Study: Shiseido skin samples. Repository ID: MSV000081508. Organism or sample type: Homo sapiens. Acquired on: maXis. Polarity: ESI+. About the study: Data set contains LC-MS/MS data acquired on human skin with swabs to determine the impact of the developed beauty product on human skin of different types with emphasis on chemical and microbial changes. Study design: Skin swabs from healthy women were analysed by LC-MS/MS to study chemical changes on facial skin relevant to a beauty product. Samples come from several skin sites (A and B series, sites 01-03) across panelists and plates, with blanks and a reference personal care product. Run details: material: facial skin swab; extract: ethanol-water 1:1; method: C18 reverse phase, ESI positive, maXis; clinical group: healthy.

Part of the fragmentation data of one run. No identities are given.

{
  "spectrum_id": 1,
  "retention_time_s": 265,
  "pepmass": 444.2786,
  "mass_to_charge": [103.074, 117.090, 133.087, 147.100, 158.089, 161.113, 173.051, 177.111, 191.127, 199.094, 237.168, 367.234, 423.188, 433.242],
  "rel_int": [100, 62, 49, 40, 14, 26, 15, 27, 17, 13, 14, 11, 11, 19]
}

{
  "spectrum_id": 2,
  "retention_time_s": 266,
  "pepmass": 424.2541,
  "mass_to_charge": [89.055, 103.073, 104.083, 147.099, 177.112, 191.133, 193.141, 233.067, 306.212, 357.983, 368.941, 377.234, 379.170, 421.907],
  "rel_int": [34, 100, 39, 80, 37, 32, 49, 44, 44, 38, 33, 44, 32, 36]
}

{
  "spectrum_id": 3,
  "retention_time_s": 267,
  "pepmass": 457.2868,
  "mass_to_charge": [89.057, 101.059, 103.075, 117.092, 129.088, 133.085, 147.096, 165.124, 177.111, 180.108, 183.115, 205.147, 215.163, 455.269],
  "rel_int": [29, 22, 100, 29, 20, 38, 19, 13, 44, 16, 13, 13, 14, 25]
}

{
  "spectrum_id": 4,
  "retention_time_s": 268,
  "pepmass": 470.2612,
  "mass_to_charge": [101.059, 103.074, 117.090, 131.108, 132.106, 133.089, 136.082, 161.117, 177.168, 265.167, 424.853, 460.159, 467.271, 467.768],
  "rel_int": [25, 100, 54, 26, 32, 25, 37, 53, 26, 28, 36, 26, 43, 28]
}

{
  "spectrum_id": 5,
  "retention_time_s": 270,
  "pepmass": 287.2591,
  "mass_to_charge": [220.937, 226.215, 227.219, 228.220, 270.241, 271.250],
  "rel_int": [3, 100, 10, 3, 13, 2]
}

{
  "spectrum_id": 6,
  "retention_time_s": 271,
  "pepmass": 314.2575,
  "mass_to_charge": [109.100, 112.074, 164.114, 195.188, 196.205, 249.239, 276.226, 278.211, 278.248, 278.286, 279.256, 283.901, 295.188, 296.262],
  "rel_int": [7, 6, 6, 9, 6, 17, 14, 7, 100, 6, 24, 6, 7, 23]
}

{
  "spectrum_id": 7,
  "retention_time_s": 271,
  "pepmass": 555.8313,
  "mass_to_charge": [89.057, 101.056, 103.074, 104.077, 117.089, 118.094, 131.108, 133.084, 147.102, 191.127, 221.135, 553.867, 554.321, 555.829],
  "rel_int": [25, 10, 100, 10, 41, 10, 14, 21, 32, 18, 14, 11, 12, 45]
}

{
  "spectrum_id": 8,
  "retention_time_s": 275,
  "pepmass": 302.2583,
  "mass_to_charge": [93.057, 117.996, 120.045, 183.176, 202.953, 236.237, 237.237, 249.219, 249.283, 264.228, 266.248, 267.254, 284.260, 285.260],
  "rel_int": [6, 5, 5, 6, 5, 19, 6, 6, 4, 6, 100, 20, 20, 9]
}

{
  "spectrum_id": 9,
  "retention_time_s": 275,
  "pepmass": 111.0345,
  "mass_to_charge": [79.016, 87.009, 90.525, 90.949, 92.136, 98.685, 99.534, 99.547, 99.679, 108.536],
  "rel_int": [12, 18, 55, 8, 6, 2, 15, 9, 8, 100]
}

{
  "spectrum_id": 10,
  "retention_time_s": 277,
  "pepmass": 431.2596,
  "mass_to_charge": [103.073, 104.077, 117.090, 129.093, 133.086, 147.103, 148.104, 177.116, 191.128, 209.138, 231.137, 333.195, 407.221, 420.379],
  "rel_int": [99, 24, 77, 29, 100, 81, 18, 31, 47, 28, 44, 27, 22, 20]
}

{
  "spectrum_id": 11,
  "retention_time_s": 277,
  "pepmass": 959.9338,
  "mass_to_charge": [240.230, 301.183, 353.032, 371.997, 387.151, 462.818, 500.718, 543.253, 559.332, 675.148, 755.400, 761.242, 798.496, 833.592],
  "rel_int": [87, 54, 57, 72, 58, 100, 66, 54, 59, 73, 62, 56, 60, 58]
}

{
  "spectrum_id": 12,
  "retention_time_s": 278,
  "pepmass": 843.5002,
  "mass_to_charge": [81.070, 123.078, 147.103, 362.194, 418.932, 505.757, 573.169, 599.676, 741.757, 778.398, 779.467, 839.574, 840.627, 841.990],
  "rel_int": [32, 42, 35, 31, 46, 33, 38, 31, 31, 30, 34, 100, 47, 30]
}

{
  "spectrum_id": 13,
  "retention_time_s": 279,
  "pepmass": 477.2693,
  "mass_to_charge": [89.055, 103.077, 117.088, 133.086, 147.103, 165.105, 177.117, 191.127, 202.117, 474.265, 474.295, 474.780, 474.794, 475.308],
  "rel_int": [35, 100, 81, 66, 59, 42, 34, 43, 30, 47, 36, 73, 69, 50]
}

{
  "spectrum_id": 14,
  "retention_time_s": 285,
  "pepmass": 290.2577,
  "mass_to_charge": [135.118, 198.215, 215.893, 224.238, 225.234, 226.249, 242.246, 248.950, 254.248, 256.277, 272.259, 273.184, 273.256, 273.899],
  "rel_int": [18, 22, 37, 33, 27, 27, 44, 21, 100, 29, 72, 72, 20, 19]
}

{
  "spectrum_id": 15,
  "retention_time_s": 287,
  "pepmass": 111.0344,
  "mass_to_charge": [87.000, 88.020, 99.013],
  "rel_int": [100, 75, 56]
}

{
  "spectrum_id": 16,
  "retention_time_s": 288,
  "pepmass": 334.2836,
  "mass_to_charge": [91.053, 102.051, 113.054, 151.159, 156.146, 262.253, 280.260, 298.277, 299.279, 305.122, 309.898, 316.284, 317.289, 332.270],
  "rel_int": [9, 7, 8, 9, 11, 12, 21, 17, 10, 8, 10, 100, 17, 8]
}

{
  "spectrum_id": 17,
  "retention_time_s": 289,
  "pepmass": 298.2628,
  "mass_to_charge": [83.053, 155.066, 194.066, 214.223, 222.928, 241.070, 244.880, 250.251, 260.240, 261.187, 263.238, 274.725, 280.260, 281.266],
  "rel_int": [13, 9, 8, 11, 10, 10, 9, 10, 9, 9, 13, 8, 100, 41]
}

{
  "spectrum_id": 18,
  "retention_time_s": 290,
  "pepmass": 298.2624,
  "mass_to_charge": [127.144, 148.062, 214.219, 232.940, 245.096, 250.250, 261.244, 268.901, 279.248, 280.262, 281.264, 282.273, 294.957, 296.241],
  "rel_int": [9, 13, 8, 9, 8, 20, 11, 12, 11, 100, 24, 12, 8, 11]
}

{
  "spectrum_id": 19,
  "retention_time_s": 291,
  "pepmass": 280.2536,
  "mass_to_charge": [215.048, 215.891, 233.897, 234.897, 241.912, 243.896, 248.235, 250.252, 254.919, 258.134, 262.170, 269.922],
  "rel_int": [32, 14, 34, 29, 37, 41, 26, 65, 20, 25, 34, 100]
}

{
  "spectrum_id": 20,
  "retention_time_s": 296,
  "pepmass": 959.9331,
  "mass_to_charge": [191.066, 291.104, 331.973, 338.271, 423.188, 547.696, 586.076, 766.270, 830.293, 863.620, 874.817, 882.963, 890.543, 944.517],
  "rel_int": [70, 86, 68, 84, 65, 69, 73, 76, 73, 83, 100, 63, 71, 70]
}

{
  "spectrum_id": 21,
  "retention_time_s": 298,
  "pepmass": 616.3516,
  "mass_to_charge": [117.092, 133.085, 177.114, 295.149, 300.138, 305.194, 424.310, 494.314, 499.357, 537.232, 557.832, 569.323, 613.886, 614.397],
  "rel_int": [100, 42, 59, 37, 43, 40, 42, 52, 46, 38, 46, 42, 93, 40]
}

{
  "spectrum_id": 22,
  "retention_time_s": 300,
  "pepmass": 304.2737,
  "mass_to_charge": [93.068, 97.063, 107.083, 188.911, 224.240, 227.928, 238.256, 250.254, 251.235, 256.263, 268.264, 269.264, 285.960, 286.274],
  "rel_int": [6, 7, 9, 7, 8, 6, 12, 10, 10, 15, 60, 14, 6, 100]
}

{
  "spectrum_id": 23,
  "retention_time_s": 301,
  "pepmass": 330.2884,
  "mass_to_charge": [109.097, 251.242, 265.092, 276.269, 276.894, 292.264, 294.221, 294.280, 295.286, 310.915, 312.292, 312.894, 320.180, 322.014],
  "rel_int": [6, 6, 6, 11, 6, 6, 6, 100, 13, 6, 11, 9, 7, 8]
}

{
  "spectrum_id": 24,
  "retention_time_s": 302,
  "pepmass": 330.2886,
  "mass_to_charge": [91.053, 112.118, 211.208, 216.896, 228.235, 264.266, 277.256, 292.277, 294.277, 295.285, 312.292, 313.211, 313.298, 314.232],
  "rel_int": [10, 9, 9, 12, 12, 12, 10, 13, 100, 41, 40, 11, 17, 11]
}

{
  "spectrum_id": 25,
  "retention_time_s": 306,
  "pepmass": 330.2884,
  "mass_to_charge": [98.060, 249.261, 262.255, 264.268, 265.280, 270.936, 277.266, 286.163, 292.262, 294.278, 295.278, 296.265, 312.290, 320.161],
  "rel_int": [4, 6, 4, 9, 4, 4, 4, 4, 14, 100, 13, 4, 31, 4]
}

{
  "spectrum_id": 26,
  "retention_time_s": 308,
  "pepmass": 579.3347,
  "mass_to_charge": [89.059, 103.074, 117.089, 133.085, 136.078, 147.100, 177.111, 249.174, 265.165, 468.249, 576.350, 576.871, 577.326, 577.371],
  "rel_int": [64, 84, 49, 58, 32, 100, 49, 36, 28, 26, 30, 81, 33, 48]
}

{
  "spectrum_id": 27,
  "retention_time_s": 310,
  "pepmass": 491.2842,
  "mass_to_charge": [89.057, 103.073, 121.084, 133.086, 223.156, 285.175, 287.127, 313.155, 347.182, 413.798, 436.851, 449.253, 488.301, 489.289],
  "rel_int": [45, 100, 32, 28, 43, 31, 57, 29, 29, 31, 41, 33, 32, 32]
}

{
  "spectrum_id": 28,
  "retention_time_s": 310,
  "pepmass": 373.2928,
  "mass_to_charge": [217.013, 254.244, 255.248, 256.263, 283.821, 287.127, 298.881, 316.866, 322.159, 327.144, 341.264, 347.188, 355.212, 371.698],
  "rel_int": [14, 100, 25, 19, 11, 10, 14, 17, 14, 11, 13, 10, 9, 15]
}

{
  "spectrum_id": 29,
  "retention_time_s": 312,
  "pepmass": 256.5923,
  "mass_to_charge": [107.083, 135.078, 147.994, 160.054, 169.050, 177.011, 178.053, 227.082, 236.087, 237.097, 238.083, 239.756, 245.093, 254.098],
  "rel_int": [30, 75, 16, 17, 25, 16, 29, 52, 73, 19, 21, 17, 100, 50]
}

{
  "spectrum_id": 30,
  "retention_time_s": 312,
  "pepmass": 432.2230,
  "mass_to_charge": [103.076, 107.082, 119.084, 133.066, 133.085, 135.080, 203.094, 217.108, 233.078, 247.808, 281.139, 300.111, 304.111, 415.214],
  "rel_int": [38, 23, 75, 13, 24, 82, 10, 16, 8, 12, 29, 9, 9, 100]
}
